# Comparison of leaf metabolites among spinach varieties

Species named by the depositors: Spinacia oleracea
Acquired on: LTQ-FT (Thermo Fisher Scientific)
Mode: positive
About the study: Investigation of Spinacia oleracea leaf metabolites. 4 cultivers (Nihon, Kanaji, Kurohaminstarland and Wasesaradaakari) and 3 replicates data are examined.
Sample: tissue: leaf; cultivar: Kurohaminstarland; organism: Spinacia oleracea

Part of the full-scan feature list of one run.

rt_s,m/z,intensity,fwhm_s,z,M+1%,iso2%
1636,591.753,2.5e4,11,-,-,-
1638,187.133,1.6e4,8,-,-,-
1638,457.331,1.2e4,24,-,-,-
1638,188.018,8.5e3,29,-,-,-
1640,142.098,2.6e4,14,-,-,-
1642,657.774,3.6e4,10,-,-,-
1644,706.635,3.3e4,22,-,-,-
1644,637.261,2.5e4,10,-,-,-
1644,382.029,1.4e4,40,-,-,-
1647,776.897,2.1e4,31,-,-,-
1647,777.297,1.8e4,30,-,-,-
1647,863.440,1.3e4,21,-,-,-
1649,236.184,3.2e4,16,-,-,-
1649,706.726,3.2e4,14,-,-,-
1649,776.998,2.6e4,21,-,-,-
1649,793.410,2.1e4,54,-,-,-
1649,970.996,1.7e4,19,-,-,-
1649,971.245,1.6e4,19,-,-,-
1649,394.338,1.5e4,36,-,-,-
1649,380.024,6.5e3,27,-,-,-
1651,706.362,2.9e4,19,-,-,-
1651,647.665,1.9e4,29,-,-,-
1651,610.211,1.3e4,14,-,-,-
1654,971.484,4.3e4,11,-,-,-
1654,612.266,4.1e4,9,-,-,-
1654,706.544,3.2e4,36,-,-,-
1654,661.358,2.3e4,14,-,-,-
1654,731.464,1.5e4,12,-,-,-
1654,609.299,6.2e3,16,-,-,-
1656,706.817,5.2e4,9,-,-,-
1656,377.041,4.4e4,35,-,-,-
1656,706.453,4.2e4,25,-,-,-
1656,591.753,3.3e4,14,-,-,-
1656,714.170,2.7e4,29,-,-,-
1656,706.908,2.1e4,27,-,-,-
1656,777.198,1.8e4,48,-,-,-
1656,647.749,1.6e4,27,-,-,-
1656,863.329,1.5e4,36,-,-,-
1656,1495.697,1.2e4,14,-,-,-
1656,188.019,8.7e3,55,-,-,-
1658,249.206,2.1e4,149,-,-,-
1658,971.371,1.7e4,14,-,-,-
1658,609.264,1.5e4,20,-,-,-
1658,971.121,1.3e4,16,-,-,-
1658,941.474,1.0e4,16,-,-,-
1661,577.756,3.9e4,7,-,-,-
1661,598.000,1.6e4,16,-,-,-
1661,469.353,1.4e4,23,-,-,-
1661,1109.851,1.0e4,20,-,-,-
1661,391.284,1.0e4,60,-,-,-
1663,892.586,3.5e4,30,-,-,-
1663,714.069,1.9e4,24,-,-,-
1663,224.185,1.8e4,14,-,-,-
1663,361.092,6.8e3,16,-,-,-
1665,1324.615,3.8e4,8,-,-,-
1665,706.635,2.8e4,22,-,-,-
1665,537.123,9.0e3,27,-,-,-
1669,532.704,4.1e4,9,2,52,-
1669,266.232,3.7e4,54,-,-,-
1669,869.086,1.2e4,8,-,-,-
1671,487.341,3.5e4,8,-,-,-
1671,236.184,3.5e4,43,-,-,-
1671,381.035,1.4e4,45,-,-,-
1671,823.409,7.9e3,20,-,-,-
1674,142.097,2.6e4,64,-,-,-
1674,793.745,2.6e4,63,-,-,-
1674,811.446,2.1e4,20,-,-,-
1677,649.428,5.4e4,12,-,-,-
1677,535.131,1.8e4,14,-,-,-
1677,267.550,1.7e4,11,-,-,-
1677,811.380,9.6e3,27,-,-,-
1679,536.119,5.1e4,7,-,-,-
1679,714.170,4.8e4,31,-,-,-
1679,649.519,4.0e4,44,-,-,-
1679,649.610,3.2e4,36,-,-,-
1679,267.551,2.8e4,11,-,-,-
1679,267.558,2.5e4,7,-,-,-
1679,595.393,2.2e4,18,-,-,-
1681,714.069,1.7e4,37,-,-,-
1681,224.185,1.6e4,20,-,-,-
1683,649.337,3.0e4,34,-,-,-
1683,892.461,1.7e4,64,-,-,-
1683,1069.266,1.0e4,11,-,-,-
1685,714.670,3.3e4,26,-,-,-
1685,595.560,1.5e4,22,-,-,-
1685,791.384,1.5e4,14,-,-,-
1688,714.270,4.7e4,53,-,-,-
1688,971.425,3.7e4,13,-,-,-
1688,1495.707,1.4e4,68,-,-,-
1688,714.872,1.2e4,20,-,-,-
1688,839.369,1.2e4,18,-,-,-
1690,793.633,3.9e4,34,-,-,-
1690,525.714,3.7e4,15,-,-,-
1690,714.770,1.7e4,36,-,-,-
1690,1014.140,1.6e4,13,-,-,-
1690,971.948,1.3e4,9,-,-,-
1690,485.712,6.8e3,17,-,-,-
1692,971.397,4.3e4,17,1,49,-
1692,714.370,3.8e4,34,-,-,-
1692,649.428,3.2e4,16,-,-,-
1692,971.475,1.5e4,22,-,-,-
1692,485.726,1.3e4,17,-,-,-
1692,988.501,6.9e3,20,-,-,-
1692,380.023,4.9e3,15,-,-,-
1694,892.961,2.0e4,17,-,-,-
1694,1020.239,1.9e4,23,-,-,-
1694,378.031,1.8e4,35,-,-,-
1694,1014.015,1.7e4,15,-,-,-
1694,988.422,1.2e4,20,1,74,-
1694,811.385,1.1e4,22,-,-,-
1694,235.165,9.7e3,24,-,-,-
1696,377.041,4.9e4,34,-,-,-
1696,714.571,3.8e4,33,-,-,-
1696,793.521,3.4e4,25,3,82,-
1696,1020.384,1.8e4,30,-,-,-
1696,381.035,1.5e4,18,-,-,-
1696,526.216,1.4e4,11,-,-,-
1696,188.020,8.2e3,23,-,-,-
1698,892.336,1.7e4,15,2,115,-
1698,469.353,1.4e4,13,-,-,-
1698,188.019,1.0e4,52,-,-,-
1701,344.149,4.2e4,11,-,-,-
1701,649.701,3.2e4,47,-,-,-
1703,1020.098,1.9e4,63,-,-,-
1703,224.185,1.4e4,36,-,-,-
1703,609.299,5.5e3,15,-,-,-
1705,266.232,4.1e4,8,-,-,-
1705,1019.809,1.5e4,38,-,-,-
1705,198.185,1.1e4,21,-,-,-
1705,793.968,1.1e4,13,-,-,-
1707,892.711,2.8e4,31,-,-,-
1709,1019.954,2.3e4,23,-,-,-
1711,1277.576,4.8e4,10,1,60,-
1711,679.368,3.4e4,21,-,-,-
1711,266.232,3.3e4,8,-,-,-
1711,999.477,1.7e4,15,-,-,-
1711,324.207,7.6e3,19,-,-,-
1714,503.336,3.1e4,15,-,-,-
1717,1145.536,3.9e4,15,1,72,-
1719,693.785,4.7e4,10,2,56,-
1719,142.097,2.7e4,39,-,-,-
1719,382.029,1.3e4,37,-,-,-
1719,812.413,1.2e4,15,-,-,-
1721,943.489,4.5e4,7,-,-,-
1724,649.394,3.7e4,15,-,-,-
1726,440.360,4.0e4,10,-,-,-
1726,609.294,1.1e4,9,-,-,-
1731,810.945,6.6e3,19,-,-,-
1733,1175.546,5.4e4,8,1,69,-
1733,1192.573,4.6e4,6,-,-,-
1733,1013.494,3.1e4,10,-,-,-
1735,377.041,4.1e4,31,-,-,-
1735,376.042,1.8e4,71,-,-,-
1735,609.263,1.5e4,43,-,-,-
1735,970.488,1.2e4,13,-,-,-
1735,359.076,9.0e3,52,-,-,-
1737,811.917,2.4e4,49,-,-,-
1737,188.019,1.1e4,20,-,-,-
1737,969.381,1.1e4,13,-,-,-
1739,607.129,4.0e4,11,-,-,-
1739,524.706,2.1e4,15,-,-,-
1742,986.430,9.5e3,17,-,-,-
1744,810.899,2.4e4,15,-,-,-
1744,470.356,1.3e4,13,-,-,-
1744,807.343,1.1e4,15,-,-,-
1744,377.036,7.8e3,27,-,-,-
1746,391.284,7.3e3,23,-,-,-
1746,811.381,6.5e3,20,-,-,-
1748,541.281,1.7e4,87,-,-,-
1750,939.458,4.3e4,7,-,-,-
1750,811.444,9.7e3,11,-,-,-
1752,649.394,3.1e4,9,-,-,-
1752,266.232,2.9e4,19,-,-,-
1752,810.433,7.5e3,26,-,-,-
1755,188.019,9.8e3,45,-,-,-
1755,347.070,9.7e3,17,-,-,-
1757,663.373,4.8e4,9,-,-,-
1757,953.436,2.8e4,9,-,-,-
1757,970.463,2.5e4,9,-,-,-
1757,142.097,2.5e4,31,-,-,-
1757,382.029,1.2e4,19,-,-,-
1757,207.159,8.8e3,28,-,-,-
1759,553.260,8.2e3,20,-,-,-
1759,380.042,4.7e3,23,-,-,-
1761,809.359,1.4e4,26,-,-,-
1761,809.379,1.3e4,22,-,-,-
1761,669.121,1.2e4,8,-,-,-
1761,378.042,7.9e3,52,-,-,-
1761,235.183,6.1e3,23,-,-,-
1763,988.421,5.5e3,11,-,-,-
1765,525.714,1.7e4,17,-,-,-
1768,249.206,1.4e4,15,-,-,-
1768,609.299,4.4e3,26,-,-,-
1770,236.184,3.1e4,75,-,-,-
1770,142.097,1.9e4,8,-,-,-
1770,611.326,1.2e4,13,-,-,-
1773,551.351,9.1e3,22,-,-,-
1773,1120.728,8.0e3,29,-,-,-
1774,377.041,3.8e4,31,-,-,-
1774,663.302,3.5e4,10,-,-,-
